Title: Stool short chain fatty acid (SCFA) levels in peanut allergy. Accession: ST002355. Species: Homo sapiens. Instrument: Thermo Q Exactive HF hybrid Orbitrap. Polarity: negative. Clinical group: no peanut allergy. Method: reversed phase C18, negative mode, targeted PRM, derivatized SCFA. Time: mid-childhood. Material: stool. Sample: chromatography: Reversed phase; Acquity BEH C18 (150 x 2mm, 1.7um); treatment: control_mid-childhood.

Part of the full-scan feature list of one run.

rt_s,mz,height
498,196.8848,3.9e3
498,322.8871,8.2e3
498,246.9652,7.4e3
498,187.8883,4.5e3
498,225.1679,1.3e4
498,184.8892,5.0e3
498,296.9817,4.0e3
499,235.9906,8.8e3
499,395.9089,5.1e3
499,160.9147,4.6e3
499,377.8441,4.6e3
499,324.9429,4.4e3
499,210.9161,3.8e3
499,228.1603,1.5e4
499,313.1120,8.4e3
499,222.9156,5.9e3
499,297.1168,5.1e3
500,343.9063,1.4e4
500,205.8394,1.1e4
500,325.0946,8.3e3
500,157.8713,7.0e3
500,323.0574,6.1e3
500,340.8865,4.8e3
500,183.9126,4.5e3
500,440.8896,7.8e3
500,299.0267,5.9e3
500,181.9466,4.9e3
500,248.8893,4.3e3
500,184.8952,4.1e3
500,294.0736,5.3e3
500,191.9313,3.9e3
500,327.8596,3.7e3
501,265.9108,2.0e4
501,220.9127,1.9e4
501,224.9212,7.2e3
501,180.0409,4.8e3
501,166.0138,4.2e3
501,171.8312,4.1e3
501,322.8934,3.7e3
501,157.8712,5.6e3
501,174.0014,5.0e3
501,459.0913,3.8e3
501,385.8740,3.7e3
502,219.9310,3.7e3
502,243.1238,3.7e3
502,295.8820,5.0e3
502,237.9075,4.8e3
503,154.9730,1.3e4
503,185.0813,7.2e3
503,267.8871,4.0e3
503,436.8775,8.4e3
503,235.8634,7.3e3
503,180.9296,5.5e3
503,329.1433,4.9e3
503,222.8990,4.7e3
503,209.8335,4.5e3
503,411.1463,4.3e3
503,332.9324,3.9e3
503,157.8716,6.2e3
503,357.1379,1.8e4
503,174.9964,6.9e3
503,154.9320,4.2e3
503,227.1286,3.9e3
504,215.0095,1.9e4
504,252.9967,9.0e3
504,385.9393,5.9e3
504,458.1436,7.6e3
504,257.1396,5.8e3
504,385.9763,9.6e3
504,157.0498,8.0e3
505,430.1909,1.9e4
505,169.8328,1.1e4
505,274.9605,3.9e3
505,315.1916,5.3e3
505,271.9213,2.3e4
505,293.8851,1.2e4
505,176.9597,1.1e4
505,174.9258,3.9e3
506,322.1603,1.3e4
506,323.9007,4.4e3
506,341.9059,3.9e3
506,369.8613,3.9e3
506,241.8825,1.3e4
506,235.9901,9.5e3
506,157.8714,6.8e3
506,259.1553,6.1e3
506,244.9854,5.7e3
506,350.8587,5.3e3
506,181.0156,5.0e3
506,207.9842,4.3e3
506,379.9223,4.2e3
506,343.8938,3.7e3
506,196.9465,1.2e4
506,249.0302,4.3e3
506,296.9817,3.9e3
506,359.8714,6.1e3
507,444.1278,5.6e3
507,207.0660,4.8e3
507,236.1039,4.4e3
507,229.1080,4.3e3
507,417.1170,1.6e4
507,388.8916,5.2e3
507,411.1464,5.0e3
507,390.8747,4.4e3
507,163.0393,4.1e3
507,294.9857,4.0e3
507,309.8798,7.6e3
507,222.9835,4.4e3
507,207.8778,4.1e3
508,278.9217,4.1e3
508,196.9464,1.4e4
508,411.8551,5.4e3
508,237.8975,5.4e3
508,248.9095,4.1e3
508,194.9875,4.0e3
508,287.9058,7.8e3
508,208.9606,4.6e3
508,242.8747,4.5e3
508,311.8522,4.3e3
509,241.8920,1.4e4
509,296.1254,1.4e4
509,157.8716,6.4e3
509,219.9498,4.4e3
509,248.8912,3.9e3
509,340.8865,3.9e3
509,227.1287,3.7e3
509,322.0659,7.3e3
509,306.0733,4.1e3
509,208.0724,1.9e4
509,174.9973,5.2e3
509,349.0979,7.2e3
509,346.1047,4.4e3
510,414.0924,8.0e3
510,300.0993,4.8e3
510,345.8645,4.7e3
510,332.9324,4.1e3
510,360.9746,3.8e3
510,234.7615,3.8e3
510,157.8715,7.3e3
510,223.9020,7.1e3
510,160.9146,3.9e3
510,187.0138,3.8e3
510,387.8757,5.5e3
511,229.0506,3.8e3
511,157.8714,5.6e3
511,340.8864,3.9e3
511,322.8934,3.8e3
511,174.9964,6.4e3
512,235.9905,8.8e3
512,181.0159,5.1e3
512,183.9126,4.8e3
512,249.0304,4.2e3
512,294.0735,1.4e4
512,304.9178,7.2e3
512,408.0666,6.5e3
512,157.8716,5.9e3
512,379.8212,4.1e3
512,331.1555,3.8e3
512,257.8193,4.4e3
512,264.9095,4.0e3
513,181.9169,3.9e3
513,255.8222,4.4e3
513,366.1082,4.5e3
513,160.9146,3.7e3
514,361.8726,1.4e4
514,225.9155,5.6e3
514,297.1169,4.2e3
514,181.9370,4.1e3
515,248.8911,4.4e3
515,222.9834,4.0e3
515,213.1129,5.0e3
515,438.8743,4.7e3
515,187.0138,3.9e3
515,470.1434,4.8e3
515,340.2035,3.8e3
515,162.9817,4.8e3
516,190.9468,5.1e3
516,295.8820,4.4e3
516,171.8313,3.8e3
516,305.9180,5.5e3
516,417.9255,5.2e3
516,255.1239,3.8e3
516,187.9339,4.4e3
516,391.8972,3.9e3
517,290.8989,4.2e3
517,157.8712,4.2e3
517,248.8874,3.7e3
517,235.9907,9.1e3
517,174.9967,6.5e3
517,488.1000,6.5e3
517,181.0159,5.2e3
517,242.8747,4.6e3
517,253.9037,3.8e3
517,167.8360,1.2e4
518,393.8498,3.9e3
518,365.1406,3.8e3
518,262.8514,4.1e3
519,309.8567,8.7e3
519,222.0518,1.3e4
519,234.7614,7.8e3
519,157.8715,7.6e3
519,184.8892,4.3e3
519,279.0851,9.2e3
519,447.2218,4.6e3
519,207.8776,4.1e3
519,278.9216,3.8e3
519,319.9838,3.8e3
519,392.1368,8.6e3
519,191.1072,4.7e3
520,489.0001,9.0e3
520,424.0799,4.8e3
520,485.0737,2.0e4
520,456.1277,1.4e4
520,235.9902,8.2e3
520,174.9962,6.1e3
520,337.8891,5.9e3
520,492.0740,4.8e3
520,213.9183,4.3e3
520,296.9816,4.2e3
520,363.8760,4.1e3
520,479.0027,3.8e3
520,373.0905,2.2e4
520,227.9816,1.2e4
520,488.0064,1.1e4
520,178.0663,7.4e3
520,477.0755,7.2e3
520,494.0258,6.3e3
520,229.9371,5.5e3
520,493.0675,5.0e3
520,481.0418,4.7e3
520,471.0585,3.9e3
520,174.9257,3.7e3
520,472.0838,1.8e4
520,485.0833,1.7e4
520,499.0838,1.0e4
520,495.0338,7.8e3
520,486.0234,5.0e3
520,300.0678,4.9e3
520,327.1275,4.7e3
520,497.0319,4.7e3
520,491.0269,4.6e3
521,491.0705,2.1e4
521,424.1536,1.3e4
521,489.0316,1.1e4
521,214.8790,6.5e3
521,487.9921,6.3e3
521,294.9855,3.7e3
521,212.1006,7.7e3
521,276.9223,3.8e3
521,184.8950,3.7e3
521,234.0520,1.1e4
521,221.9027,7.1e3
521,173.1177,4.5e3
521,375.8444,4.3e3
522,376.1519,5.8e3
522,329.1432,8.2e3
522,241.1323,7.4e3
522,339.9087,7.4e3
522,383.0387,3.7e3
522,219.9230,1.8e4
522,223.9181,5.1e3
522,269.0458,1.2e4
522,157.8716,7.9e3
522,380.2376,6.3e3
522,180.8124,4.3e3
523,232.7638,1.2e4
523,221.9207,1.1e4
523,325.0967,4.4e3
523,297.9396,3.7e3
523,230.7661,8.8e3
523,272.1296,4.1e3
523,485.1045,3.8e3
524,392.1944,4.2e3
524,163.8966,9.8e3
524,356.8309,7.7e3
524,218.9701,4.1e3
524,166.0138,3.8e3
524,341.1430,1.4e4
524,217.8653,1.0e4
524,157.8716,6.6e3
524,267.8482,5.9e3
524,324.8824,4.5e3
524,307.8563,4.0e3
524,154.8976,4.5e3
524,314.8510,4.4e3
524,179.0343,4.0e3
525,247.9238,1.2e4
525,198.0928,1.1e4
525,235.8614,9.3e3
525,207.0507,4.4e3
525,312.0865,5.5e3
525,172.9819,4.0e3
526,174.9971,4.6e3
526,257.1032,9.4e3
526,295.8819,3.9e3
526,357.1745,2.0e4
526,388.8916,5.3e3
526,213.9184,4.0e3
526,332.9322,4.8e3
526,167.1070,4.0e3
526,198.9661,3.9e3
527,488.1000,1.3e4
527,291.8839,6.6e3
527,213.1129,4.8e3
527,231.8712,3.7e3
527,372.9021,8.5e3
527,266.0785,1.2e4
528,380.0716,5.7e3
528,340.8864,3.7e3
528,215.8682,1.4e4
528,470.1045,1.4e4
528,356.1116,1.1e4
528,174.9963,6.6e3
528,171.8311,4.3e3
528,387.1144,3.8e3
528,249.0304,3.8e3
529,181.9370,4.6e3
529,191.1072,4.6e3
529,236.0676,3.8e3
529,226.9972,1.1e4
529,204.9365,3.9e3
529,155.9306,3.7e3
530,361.7765,1.9e4
530,222.9835,4.3e3
530,399.9201,1.0e4
530,352.8725,4.4e3
530,396.8850,5.6e3
530,273.9067,5.2e3
530,307.8751,4.4e3
530,343.8937,4.1e3
530,229.9162,4.0e3
531,267.8731,2.4e4
531,365.7715,1.6e4
531,394.8870,1.2e4
531,233.9665,1.1e4
531,494.7841,1.1e4
531,492.7863,1.0e4
531,193.9317,5.6e3
531,327.8595,5.0e3
531,181.0863,4.3e3
531,181.9734,2.3e4
531,235.9903,9.3e3
531,496.7815,5.1e3
531,181.0157,4.8e3
531,327.1275,1.7e4
531,271.1555,4.1e3
531,342.8251,3.7e3
531,367.7689,4.3e3
531,316.9063,3.7e3
532,403.8785,1.0e4
532,156.0658,7.2e3
532,455.0962,1.2e4
532,199.0971,5.7e3
532,234.0521,5.0e3
532,492.8061,3.8e3
532,357.1379,1.7e4
533,257.1396,5.6e3
533,180.0408,4.8e3
533,166.9260,4.4e3
533,157.8712,6.0e3
533,248.8913,3.7e3
533,181.9169,4.0e3
534,420.8416,1.4e4
534,375.8782,1.5e4
534,369.9060,6.3e3
534,295.8820,3.8e3
535,218.9700,4.0e3
535,209.8334,3.7e3
535,285.0407,5.5e3
535,193.9262,5.5e3
535,187.8882,4.7e3
535,166.9260,4.0e3
535,235.9906,8.9e3
535,392.1192,8.1e3
535,484.1592,8.3e3
535,174.9966,6.4e3
535,181.0159,4.9e3
535,324.1317,4.1e3
536,196.9465,1.3e4
536,242.8747,5.4e3
536,377.8441,5.2e3
536,227.1287,4.4e3
536,322.1411,1.1e4
536,355.8620,4.0e3
536,154.9730,1.2e4
536,365.8894,5.9e3
536,287.9129,3.8e3
537,207.8364,1.1e4
537,379.8213,4.6e3
537,248.8909,3.8e3
537,358.1780,4.7e3
537,157.8716,6.5e3
537,417.9254,4.8e3
537,391.8972,4.4e3
538,488.8290,8.0e3
538,219.9310,4.0e3
538,307.8752,3.7e3
538,401.1219,1.4e4
538,180.0296,5.2e3
538,188.9070,3.9e3
